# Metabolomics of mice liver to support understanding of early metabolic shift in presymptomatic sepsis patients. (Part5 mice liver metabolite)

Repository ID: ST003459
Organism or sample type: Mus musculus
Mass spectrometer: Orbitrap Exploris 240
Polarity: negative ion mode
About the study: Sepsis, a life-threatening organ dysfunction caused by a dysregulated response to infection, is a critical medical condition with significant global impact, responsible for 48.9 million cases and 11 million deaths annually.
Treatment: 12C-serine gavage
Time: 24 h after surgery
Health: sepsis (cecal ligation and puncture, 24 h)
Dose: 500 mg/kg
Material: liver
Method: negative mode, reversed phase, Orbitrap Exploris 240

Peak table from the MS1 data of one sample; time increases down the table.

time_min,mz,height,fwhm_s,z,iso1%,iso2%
1.94,272.958,3.3e4,3,-,-,-
1.94,128.035,3.1e4,4,-,-,-
1.95,283.856,9.7e4,15,-,-,-
1.95,85.947,8.2e4,5,-,-,-
1.95,250.929,3.8e4,3,-,-,-
1.95,101.934,3.8e4,7,-,-,-
1.95,255.861,3.4e4,12,-,-,-
1.95,240.901,3.2e4,7,-,-,-
1.95,116.035,3.1e4,3,-,-,-
1.96,340.943,8.5e4,3,-,-,-
1.96,395.953,6.2e4,3,-,-,-
1.96,315.941,5.2e4,3,-,-,-
1.97,353.913,1.5e5,4,-,-,-
1.97,355.910,1.2e5,3,-,-,-
1.97,119.907,5.8e4,5,-,-,-
2.00,275.880,3.9e4,47,-,-,-
2.01,267.848,3.7e4,48,-,-,-
2.06,187.072,8.3e4,3,-,-,-
2.06,257.857,3.6e4,15,-,-,-
2.07,115.921,3.1e4,5,-,-,-
2.09,199.978,1.7e5,2,-,-,-
2.09,225.957,1.2e5,2,-,-,-
2.09,172.947,1.0e5,4,-,-,-
2.09,183.947,9.2e4,4,-,-,-
2.09,245.966,9.2e4,2,-,-,-
2.09,174.962,8.4e4,2,-,-,-
2.09,127.957,6.6e4,4,-,-,-
2.09,200.950,4.9e4,4,-,-,-
2.09,169.952,4.7e4,4,-,-,-
2.10,186.046,1.8e5,3,-,-,-
2.10,187.978,1.4e5,3,-,-,-
2.10,188.949,1.3e5,4,-,-,-
2.10,229.972,1.2e5,3,-,-,-
2.10,420.916,1.2e5,3,-,-,-
2.10,232.975,1.2e5,3,-,-,-
2.10,229.952,1.0e5,4,-,-,-
2.10,377.898,9.4e4,4,-,-,-
2.10,268.978,8.8e4,3,-,-,-
2.10,332.900,8.7e4,3,-,-,-
2.10,144.959,8.0e4,4,-,-,-
2.10,392.885,7.0e4,4,-,-,-
2.10,180.917,7.0e4,3,-,-,-
2.10,203.014,5.5e4,3,-,-,-
2.10,535.831,5.3e4,4,-,-,-
2.10,267.944,5.3e4,4,-,-,-
2.10,185.962,5.3e4,4,-,-,-
2.10,367.869,5.3e4,4,-,-,-
2.10,410.887,5.0e4,3,-,-,-
2.10,115.021,4.8e4,4,-,-,-
2.10,188.921,4.6e4,2,-,-,-
2.10,273.900,4.3e4,5,-,-,-
2.10,261.910,4.3e4,5,-,-,-
2.10,143.952,3.4e4,5,-,-,-
2.10,322.872,3.4e4,3,-,-,-
2.10,379.898,3.3e4,4,-,-,-
2.10,196.957,3.1e4,4,-,-,-
2.11,223.918,1.6e5,6,-,-,-
2.11,233.947,1.3e5,6,-,-,-
2.11,262.909,1.1e5,6,-,-,-
2.11,169.899,8.1e4,6,-,-,-
2.11,259.910,7.3e4,5,-,-,-
2.11,334.880,6.7e4,6,-,-,-
2.11,260.909,6.6e4,5,-,-,-
2.11,171.896,6.3e4,5,-,-,-
2.11,256.911,6.1e4,5,-,-,-
2.11,225.915,5.7e4,6,-,-,-
2.11,179.928,5.6e4,6,-,-,-
2.11,189.957,5.0e4,5,-,-,-
2.11,537.809,4.2e4,6,1,31,-
2.11,264.912,4.2e4,5,-,-,-
2.11,258.909,3.3e4,5,-,-,-
2.11,204.993,2.9e4,5,-,-,-
2.11,336.880,2.8e4,5,-,-,-
2.12,422.896,6.8e4,5,-,-,-
2.12,412.867,4.5e4,5,-,-,-
2.12,217.883,3.3e4,5,-,-,-
2.12,236.896,3.0e4,5,-,-,-
2.12,291.905,2.9e4,5,-,-,-
2.14,350.875,3.3e4,8,-,-,-
2.15,134.988,7.0e4,4,-,-,-
2.15,379.877,5.9e4,8,-,-,-
2.15,369.848,4.4e4,5,-,-,-
2.22,216.870,3.0e4,18,-,-,-
2.23,208.935,2.8e4,4,-,-,-
2.25,133.907,9.0e4,9,-,-,-
2.25,102.934,7.5e4,28,-,-,-
2.27,123.902,1.6e5,20,-,-,-
2.27,197.808,9.8e4,71,-,-,-
2.27,169.907,7.7e4,127,-,-,-
2.29,119.907,3.5e4,9,-,-,-
2.29,191.020,3.2e4,7,-,-,-
2.32,134.988,8.5e4,250,-,-,-
2.32,463.794,5.2e4,112,-,-,-
2.32,344.866,5.0e4,93,-,-,-
2.32,334.838,3.0e4,26,-,-,-
2.33,292.966,8.3e4,4,-,-,-
2.33,148.044,5.8e4,4,-,-,-
2.33,293.974,4.5e4,4,-,-,-
2.35,159.869,4.4e4,26,-,-,-
2.37,309.856,5.0e4,112,-,-,-
2.38,461.795,3.7e4,30,-,-,-
2.40,295.903,3.5e4,4,-,-,-
2.41,305.932,3.8e4,4,-,-,-
2.41,315.864,3.7e4,52,-,-,-
2.42,102.934,7.7e4,34,-,-,-
2.43,210.884,2.9e4,11,-,-,-
2.47,111.020,7.8e4,4,-,-,-
2.47,128.878,5.2e4,22,-,-,-
2.47,183.848,4.0e4,6,-,-,-
2.48,306.077,7.5e4,5,-,-,-
2.48,328.828,3.0e4,18,-,-,-
2.48,193.877,2.8e4,18,-,-,-
2.52,123.902,1.4e5,6,-,-,-
2.52,218.868,2.9e4,25,-,-,-
2.58,145.941,5.3e4,21,-,-,-
2.58,117.936,4.0e4,97,-,-,-
2.59,117.929,3.5e4,139,-,-,-
2.59,216.871,3.4e4,26,-,-,-
2.61,217.931,2.8e4,4,-,-,-
2.63,272.958,1.5e5,4,-,-,-
2.63,254.897,1.4e5,4,-,-,-
2.63,228.968,8.2e4,4,-,-,-
2.63,288.877,8.0e4,4,-,-,-
2.63,218.939,6.3e4,4,-,-,-
2.63,298.906,6.2e4,4,-,-,-
2.63,227.960,3.5e4,5,-,-,-
2.63,300.903,3.4e4,4,-,-,-
2.63,244.963,3.3e4,4,-,-,-
2.63,234.934,3.2e4,7,-,-,-
2.63,262.015,3.0e4,4,-,-,-
2.63,373.890,2.9e4,4,-,-,-
2.64,290.874,9.0e4,4,-,-,-
2.64,208.910,3.2e4,4,-,-,-
2.68,157.872,1.7e5,35,-,-,-
2.70,230.843,5.6e4,109,-,-,-
2.71,195.811,8.1e4,80,-,-,-
2.71,218.868,3.0e4,29,-,-,-
2.74,210.879,7.1e4,110,-,-,-
2.76,189.871,1.6e5,112,-,-,-
2.78,133.907,1.2e5,28,-,-,-
2.78,244.884,3.0e4,13,-,-,-
2.79,143.884,1.0e5,112,-,-,-
2.79,145.941,4.8e4,14,-,-,-
2.83,228.846,7.9e4,102,-,-,-
2.83,165.844,7.1e4,102,-,-,-
2.83,216.870,4.3e4,59,-,-,-
2.84,283.856,7.2e4,102,-,-,-
2.85,307.984,1.3e5,5,1,14,-
2.85,299.952,7.4e4,5,-,-,-
2.85,291.920,4.2e4,5,-,-,-
2.85,310.932,3.1e4,4,-,-,-
2.86,163.897,4.4e4,3,-,-,-
2.86,130.936,3.4e4,12,-,-,-
2.88,285.853,4.7e4,52,-,-,-
2.88,199.805,4.7e4,60,-,-,-
2.88,203.844,3.5e4,55,-,-,-
2.88,217.871,3.2e4,36,-,-,-
2.88,191.867,3.2e4,111,-,-,-
2.91,226.900,7.7e4,111,-,-,-
2.93,265.890,1.2e5,111,-,-,-
2.93,102.934,7.7e4,11,-,-,-
2.94,128.871,2.9e4,109,-,-,-
2.99,126.874,4.9e4,66,-,-,-
3.03,293.885,1.2e5,109,-,-,-
3.03,133.907,1.1e5,28,-,-,-
3.03,352.853,8.1e4,112,-,-,-
3.03,122.894,6.6e4,71,-,-,-
3.03,159.860,3.7e4,83,-,-,-
3.03,232.859,3.1e4,32,-,-,-
3.04,171.879,5.1e4,109,-,-,-
3.05,177.845,3.8e4,45,-,-,-
3.07,145.881,7.0e4,102,-,-,-
3.07,155.910,6.1e4,127,-,-,-
3.07,145.941,4.4e4,8,-,-,-
3.07,218.868,2.8e4,21,-,-,-
3.07,143.910,2.8e4,31,-,-,-
3.08,213.873,1.2e5,111,-,-,-
3.08,123.878,1.1e5,112,-,-,-
3.08,187.109,3.8e4,5,-,-,-
3.08,267.887,3.7e4,38,-,-,-
3.08,173.876,3.5e4,83,-,-,-
3.09,157.863,4.9e4,111,-,-,-
3.09,151.897,4.0e4,92,-,-,-
3.10,148.879,1.1e5,142,-,-,-
3.12,238.875,1.5e5,111,-,-,-
3.12,295.882,4.5e4,92,-,-,-
3.13,144.923,1.7e5,8,1,9,-
3.13,173.926,1.6e5,11,-,-,-
3.13,119.907,1.1e5,3,-,-,-
3.13,85.946,1.1e5,8,-,-,-
3.13,101.934,5.8e4,3,-,-,-
3.13,115.921,5.6e4,4,-,-,-
3.13,99.926,5.1e4,3,-,-,-
3.13,130.936,5.1e4,3,-,-,-
3.13,134.895,5.1e4,4,-,-,-
3.13,145.941,4.9e4,4,-,-,-
3.13,163.897,4.4e4,10,-,-,-
3.13,179.842,3.9e4,81,-,-,-
3.13,147.947,3.4e4,11,-,-,-
3.13,261.851,3.2e4,14,-,-,-
3.13,212.877,3.1e4,68,-,-,-
3.13,121.904,3.0e4,6,-,-,-
3.17,145.941,4.6e4,7,-,-,-
3.18,248.950,3.5e4,5,-,-,-
3.19,240.872,5.8e4,111,-,-,-
3.19,208.935,2.8e4,21,-,-,-
3.21,228.897,2.8e4,108,-,-,-
3.26,93.909,3.1e4,110,-,-,-
3.29,218.868,2.8e4,15,-,-,-
3.34,242.078,3.9e4,4,-,-,-
3.37,133.907,1.0e5,7,-,-,-
3.40,216.872,3.0e4,7,-,-,-
3.42,102.934,7.9e4,24,-,-,-
3.48,145.941,5.6e4,25,-,-,-
3.50,455.758,3.8e4,113,-,-,-
3.53,153.913,1.7e5,127,-,-,-
3.53,179.936,1.5e5,131,-,-,-
3.53,119.908,4.3e4,5,-,-,-
3.62,286.973,3.4e4,5,-,-,-
3.64,102.934,8.0e4,12,-,-,-
3.64,455.787,4.1e4,110,-,-,-
3.69,195.907,3.8e4,112,-,-,-
3.71,103.920,5.7e4,144,-,-,-
3.71,208.935,3.1e4,51,-,-,-
3.73,500.785,5.0e4,70,1,19,-
3.73,657.717,4.5e4,48,-,-,-
3.73,216.871,3.7e4,20,-,-,-
3.77,646.686,2.9e4,55,-,-,-
3.78,167.021,4.9e4,5,-,-,-
3.81,554.720,3.2e4,10,-,-,-
3.82,466.792,4.2e4,92,-,-,-
3.82,276.018,3.7e4,4,-,-,-
3.83,275.010,5.8e4,4,-,-,-
3.84,496.790,5.4e4,125,-,-,-
3.84,210.885,3.8e4,10,-,-,-
3.87,656.715,1.3e5,103,-,-,-
3.87,654.720,3.3e4,52,-,-,-
3.90,242.887,6.9e4,110,-,-,-
3.90,136.902,5.2e4,31,-,-,-
3.94,181.907,2.8e4,70,-,-,-
3.96,119.907,8.3e4,3,-,-,-
3.96,115.921,4.7e4,3,-,-,-
3.96,130.936,4.2e4,7,-,-,-
3.96,101.934,3.9e4,5,-,-,-
3.96,99.926,3.6e4,6,-,-,-
3.96,134.895,3.1e4,6,-,-,-
3.96,224.921,3.0e4,90,-,-,-
3.96,158.939,2.9e4,5,-,-,-
3.96,225.904,2.8e4,3,-,-,-
3.97,104.929,3.6e4,168,-,-,-
3.98,205.936,5.2e4,127,-,-,-
3.98,512.794,3.7e4,85,1,31,-
3.98,342.825,3.1e4,83,-,-,-
3.99,117.936,4.1e4,30,-,-,-
3.99,305.870,3.1e4,31,-,-,-
4.01,143.952,3.0e4,7,-,-,-
4.02,331.078,1.6e5,4,-,-,-
4.02,399.065,1.2e5,5,1,16,-
4.02,277.041,9.2e4,4,-,-,-
4.02,283.077,7.3e4,4,-,-,-
4.02,403.008,6.5e4,5,-,-,-
4.02,448.212,6.1e4,3,-,-,-
4.02,231.054,5.9e4,4,-,-,-
4.02,336.235,5.9e4,3,-,-,-
4.02,188.941,5.8e4,8,1,19,-
4.02,339.838,5.5e4,7,-,-,-
4.02,267.012,5.2e4,4,-,-,-
4.02,302.063,4.2e4,5,-,-,-
4.02,278.049,4.2e4,3,-,-,-
4.02,193.877,4.1e4,6,-,-,-
4.02,149.887,4.0e4,5,-,-,-
4.02,300.992,3.8e4,5,-,-,-
4.02,238.858,3.4e4,7,-,-,-
4.02,548.939,3.3e4,6,-,-,-
4.02,92.920,3.3e4,8,-,-,-
4.02,344.038,2.9e4,3,-,-,-
4.03,126.881,1.7e5,6,-,-,-
4.03,241.083,1.7e5,4,-,-,-
4.03,494.218,1.6e5,4,-,-,-
4.03,284.066,1.5e5,4,-,-,-
4.03,379.218,1.3e5,3,-,-,-
4.03,444.011,1.3e5,4,1,23,-
4.03,136.863,1.2e5,8,-,-,-
4.03,276.052,1.2e5,4,-,-,-
4.03,606.945,1.1e5,5,1,28,-
4.03,128.878,1.1e5,6,-,-,-
4.03,294.088,8.2e4,4,-,-,-
4.03,164.836,7.8e4,7,-,-,-
4.03,265.015,7.5e4,4,-,-,-
4.03,187.861,6.9e4,6,-,-,-
4.03,425.224,6.7e4,3,-,-,-
4.03,138.907,6.2e4,7,-,-,-
4.03,343.031,6.2e4,5,-,-,-
4.03,298.050,5.9e4,4,-,-,-
4.03,153.900,5.4e4,7,-,-,-
4.03,183.848,5.4e4,6,-,-,-
4.03,189.858,5.3e4,6,-,-,-
4.03,432.011,4.9e4,4,-,-,-
4.03,370.196,4.9e4,3,-,-,-
4.03,213.918,4.9e4,7,-,-,-
4.03,248.887,4.4e4,6,-,-,-
4.03,163.929,4.3e4,4,-,-,-
4.03,98.907,4.2e4,7,-,-,-
4.03,493.211,4.1e4,4,-,-,-
4.03,210.885,3.9e4,8,-,-,-
4.03,185.845,3.7e4,6,-,-,-
4.03,302.989,3.3e4,5,-,-,-
4.03,240.076,3.1e4,4,-,-,-
4.03,604.949,3.1e4,4,-,-,-
4.03,185.947,3.0e4,9,-,-,-
4.04,274.037,3.6e4,4,-,-,-
4.04,352.054,3.1e4,5,-,-,-
4.05,87.925,3.9e4,71,-,-,-
4.09,209.834,1.7e5,13,-,-,-
4.09,265.890,1.0e5,13,-,-,-
4.09,275.919,9.5e4,17,-,-,-
4.09,173.926,9.4e4,8,-,-,-
4.09,242.887,7.1e4,13,-,-,-
4.09,228.846,6.6e4,13,-,-,-
4.09,165.844,6.1e4,13,-,-,-
4.09,285.853,5.1e4,7,-,-,-
4.09,230.843,4.9e4,13,-,-,-
4.09,119.907,4.2e4,6,-,-,-
4.09,126.874,4.0e4,8,-,-,-
4.10,143.884,1.0e5,9,-,-,-
4.10,210.879,6.7e4,10,-,-,-
4.10,157.863,5.4e4,11,-,-,-
4.10,295.882,4.6e4,15,-,-,-
4.10,267.887,3.8e4,10,-,-,-
4.12,145.941,4.5e4,7,-,-,-
4.12,611.718,4.1e4,13,-,-,-
4.13,223.902,1.5e5,141,-,-,-
4.13,236.930,1.3e5,140,-,-,-
4.13,220.909,8.8e4,127,-,-,-
4.13,125.899,6.6e4,141,-,-,-
4.13,469.781,3.8e4,12,-,-,-
4.13,161.926,3.3e4,94,-,-,-
4.14,238.875,1.5e5,28,-,-,-
4.14,293.885,1.4e5,27,-,-,-
4.14,91.912,9.1e4,141,-,-,-
4.14,252.916,9.1e4,27,-,-,-
4.14,85.947,6.1e4,9,-,-,-
4.14,171.879,4.3e4,13,-,-,-
4.14,500.785,3.9e4,12,-,-,-
4.14,203.889,3.6e4,24,-,-,-
4.14,106.944,3.2e4,34,-,-,-
4.14,88.933,2.9e4,56,-,-,-
4.15,303.914,1.3e5,28,-,-,-
4.15,133.907,1.2e5,58,-,-,-
4.15,352.853,8.3e4,12,-,-,-
4.15,141.912,7.1e4,142,-,-,-
4.17,233.931,1.7e5,142,-,-,-
4.18,146.931,5.6e4,43,-,-,-
4.18,156.895,4.7e4,24,-,-,-
4.18,254.952,3.2e4,4,-,-,-
4.19,276.018,1.1e5,4,-,-,-
4.19,342.997,9.1e4,4,-,-,-
4.19,102.934,8.0e4,128,-,-,-
4.19,264.981,6.5e4,4,-,-,-
4.19,596.882,6.3e4,4,1,26,-
4.19,231.020,5.3e4,4,-,-,-
4.19,433.949,5.2e4,4,-,-,-
4.19,389.003,4.7e4,4,-,-,-
4.19,321.015,4.1e4,4,-,-,-
4.19,360.099,4.0e4,4,-,-,-
4.19,392.945,3.7e4,5,-,-,-
4.19,161.894,3.5e4,11,-,-,-
4.19,538.876,3.1e4,6,-,-,-
4.20,307.856,1.7e5,174,-,-,-
4.20,101.941,1.7e5,131,-,-,-
4.20,248.904,1.3e5,28,-,-,-
4.20,465.787,1.2e5,144,-,-,-
4.20,274.859,7.8e4,173,-,-,-
4.20,158.908,6.5e4,64,-,-,-
4.20,320.864,3.2e4,41,-,-,-
4.20,136.905,2.8e4,12,-,-,-
4.21,143.935,1.3e5,130,-,-,-
4.21,494.790,8.2e4,88,-,-,-
4.21,340.855,3.6e4,6,-,-,-
4.22,162.893,7.7e4,60,-,-,-
4.22,498.785,6.6e4,14,-,-,-
4.22,210.885,5.2e4,7,-,-,-
4.22,98.907,4.9e4,6,-,-,-
4.22,159.894,4.6e4,42,-,-,-
4.22,178.880,4.4e4,7,-,-,-
4.22,212.882,4.0e4,6,-,-,-
4.22,342.825,2.9e4,12,-,-,-
4.22,158.893,2.8e4,20,-,-,-
4.24,511.793,1.5e5,142,-,-,-
4.24,509.798,3.2e4,25,-,-,-
4.26,160.893,4.6e4,37,-,-,-
4.26,255.936,4.1e4,4,-,-,-
4.27,257.914,8.6e4,30,-,-,-
4.27,380.886,5.8e4,4,-,-,-
4.27,234.956,5.2e4,3,-,-,-
4.27,274.974,3.7e4,3,-,-,-
4.27,426.892,3.0e4,3,-,-,-
4.28,279.954,5.5e4,3,-,-,-
4.28,130.051,3.2e4,3,-,-,-
4.28,264.945,3.0e4,3,-,-,-
